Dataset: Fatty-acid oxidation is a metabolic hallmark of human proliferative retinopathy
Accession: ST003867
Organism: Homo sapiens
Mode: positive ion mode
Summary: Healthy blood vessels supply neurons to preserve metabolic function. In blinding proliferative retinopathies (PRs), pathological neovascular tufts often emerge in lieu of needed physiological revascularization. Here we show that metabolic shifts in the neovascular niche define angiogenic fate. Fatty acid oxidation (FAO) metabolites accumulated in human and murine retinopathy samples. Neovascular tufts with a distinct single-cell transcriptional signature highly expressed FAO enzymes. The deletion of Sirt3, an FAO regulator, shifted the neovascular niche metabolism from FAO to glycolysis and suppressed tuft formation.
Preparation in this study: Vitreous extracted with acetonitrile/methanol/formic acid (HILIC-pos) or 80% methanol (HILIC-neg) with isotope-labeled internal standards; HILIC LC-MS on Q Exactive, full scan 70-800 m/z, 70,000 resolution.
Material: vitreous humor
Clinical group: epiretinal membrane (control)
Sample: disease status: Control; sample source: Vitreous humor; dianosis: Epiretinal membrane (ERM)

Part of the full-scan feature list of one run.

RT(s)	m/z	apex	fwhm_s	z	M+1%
124	408.023	2.5e5	4	-	-
124	522.021	2.2e5	4	-	-
124	153.066	1.9e5	2	-	-
124	156.984	1.6e5	4	-	-
124	215.089	1.5e5	2	-	-
125	550.628	3.1e5	5	1	43
125	288.038	2.8e5	5	-	-
125	262.180	2.7e5	5	-	-
125	141.018	2.0e5	4	-	-
125	504.011	2.0e5	4	-	-
125	411.124	1.8e5	9	-	-
125	204.050	1.4e5	3	-	-
125	84.044	1.2e5	4	-	-
125	672.525	9.7e4	3	-	-
125	230.140	4.0e5	7	-	-
125	242.087	2.5e5	5	-	-
125	206.066	1.8e5	5	-	-
125	115.957	1.0e5	2	-	-
125	203.066	1.0e5	2	-	-
125	443.993	9.3e4	5	-	-
125	365.105	8.6e4	4	-	-
125	522.597	8.0e4	3	-	-
126	80.948	3.0e5	8	-	-
126	159.030	2.9e5	7	-	-
126	130.159	2.4e5	5	-	-
126	214.085	1.4e5	3	-	-
126	214.084	1.4e5	7	-	-
126	215.089	1.3e5	4	-	-
126	366.015	1.3e5	7	-	-
126	131.107	1.6e5	10	-	-
126	216.096	1.1e5	4	-	-
126	285.047	9.4e4	5	-	-
126	327.201	8.0e4	6	-	-
127	104.107	1.5e5	6	-	-
127	300.202	1.3e5	11	-	-
127	332.331	8.5e4	5	-	-
128	224.076	1.9e5	7	-	-
128	139.050	1.7e5	13	-	-
128	336.053	1.6e5	6	-	-
128	170.027	1.3e5	10	-	-
